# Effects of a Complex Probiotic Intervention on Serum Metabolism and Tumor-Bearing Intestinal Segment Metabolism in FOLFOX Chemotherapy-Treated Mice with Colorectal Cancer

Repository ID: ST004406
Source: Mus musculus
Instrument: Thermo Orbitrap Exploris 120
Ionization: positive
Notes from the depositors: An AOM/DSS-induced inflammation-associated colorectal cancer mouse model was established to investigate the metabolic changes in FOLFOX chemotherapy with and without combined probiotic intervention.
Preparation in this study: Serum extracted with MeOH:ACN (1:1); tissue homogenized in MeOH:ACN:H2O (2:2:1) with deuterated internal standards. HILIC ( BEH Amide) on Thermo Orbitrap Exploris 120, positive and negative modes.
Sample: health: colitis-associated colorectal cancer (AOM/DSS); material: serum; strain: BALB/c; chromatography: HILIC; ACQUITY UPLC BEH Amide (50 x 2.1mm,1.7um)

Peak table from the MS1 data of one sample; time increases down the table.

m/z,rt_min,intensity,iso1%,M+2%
116.082,2.83,1.2e5,-,-
230.063,2.83,9.2e4,-,-
457.162,2.83,9.1e4,-,-
229.155,2.83,8.8e4,-,-
104.053,2.85,1.8e6,-,-
328.055,2.85,1.1e6,-,-
277.089,2.85,9.6e5,-,-
524.096,2.85,9.0e5,-,-
262.551,2.85,8.0e5,-,-
319.103,2.85,2.8e5,-,-
102.055,2.85,2.6e5,-,-
103.087,2.85,2.3e5,-,-
348.134,2.85,1.8e5,-,-
218.064,2.85,1.8e5,-,-
151.058,2.85,1.4e5,-,-
266.172,2.85,1.2e5,-,-
74.060,2.85,1.1e5,-,-
335.077,2.85,9.8e4,-,-
318.059,2.85,8.8e4,-,-
289.072,2.85,8.1e4,-,-
265.116,2.85,7.4e4,-,-
279.047,2.85,7.2e4,-,-
99.092,2.86,2.1e5,-,-
264.062,2.86,2.0e5,-,-
202.069,2.86,1.5e5,-,-
243.074,2.86,9.0e4,-,-
148.097,2.87,1.1e6,-,-
221.092,2.87,1.0e6,12,-
239.100,2.87,8.1e5,-,-
246.134,2.87,7.8e5,-,-
249.085,2.87,3.5e5,-,-
184.073,2.87,3.0e5,-,-
144.982,2.87,3.0e5,-,-
297.121,2.87,2.3e5,-,-
97.076,2.87,2.0e5,-,-
265.058,2.87,1.9e5,-,-
217.118,2.87,1.8e5,-,-
115.087,2.87,1.6e5,-,-
146.980,2.87,1.3e5,-,-
309.166,2.87,7.8e4,-,-
773.077,2.88,2.3e6,21,28
523.048,2.88,2.1e6,13,18
751.095,2.88,1.7e6,-,-
398.033,2.88,1.4e6,-,-
163.978,2.88,1.4e6,-,-
376.051,2.88,1.4e6,-,-
876.110,2.88,1.2e6,-,-
108.011,2.88,9.8e5,-,-
120.048,2.88,8.6e5,-,-
156.077,2.88,8.0e5,-,-
122.081,2.88,7.1e5,-,-
648.062,2.88,6.3e5,45,23
127.021,2.88,6.1e5,-,-
253.032,2.88,5.8e5,-,-
114.066,2.88,5.4e5,-,-
585.555,2.88,5.3e5,38,-
753.091,2.88,4.9e5,-,-
770.069,2.88,3.9e5,-,-
593.538,2.88,3.6e5,44,-
1023.105,2.88,3.5e5,-,-
101.071,2.88,3.3e5,-,-
102.037,2.88,3.2e5,-,-
895.084,2.88,3.1e5,-,-
710.568,2.88,2.9e5,53,-
127.019,2.88,2.5e5,-,-
762.083,2.88,2.2e5,-,-
781.061,2.88,2.1e5,-,-
273.018,2.88,2.1e5,-,-
219.076,2.88,2.0e5,-,-
719.553,2.88,1.9e5,-,-
237.087,2.88,1.9e5,-,-
150.000,2.88,1.8e5,-,-
782.059,2.88,1.8e5,57,-
835.583,2.88,1.8e5,-,-
234.087,2.88,1.7e5,-,-
541.017,2.88,1.6e5,-,-
906.075,2.88,1.6e5,-,-
170.092,2.88,1.5e5,-,-
242.079,2.88,1.4e5,-,-
235.071,2.88,1.3e5,-,-
150.051,2.88,1.2e5,-,-
777.067,2.88,1.2e5,-,-
183.113,2.88,1.2e5,-,-
92.017,2.88,7.2e4,-,-
143.118,2.89,8.3e5,-,-
707.562,2.89,5.0e5,59,-
218.092,2.89,4.3e5,-,-
249.098,2.89,3.8e5,-,-
637.069,2.89,3.6e5,46,-
699.576,2.89,3.3e5,71,-
771.068,2.89,3.3e5,-,-
832.577,2.89,3.0e5,79,-
896.083,2.89,2.8e5,48,87
145.097,2.89,2.3e5,-,-
255.134,2.89,2.0e5,-,-
957.590,2.89,2.0e5,-,-
763.080,2.89,1.9e5,-,-
246.022,2.89,1.2e5,-,-
586.055,2.89,1.2e5,-,-
161.128,2.89,1.0e5,-,-
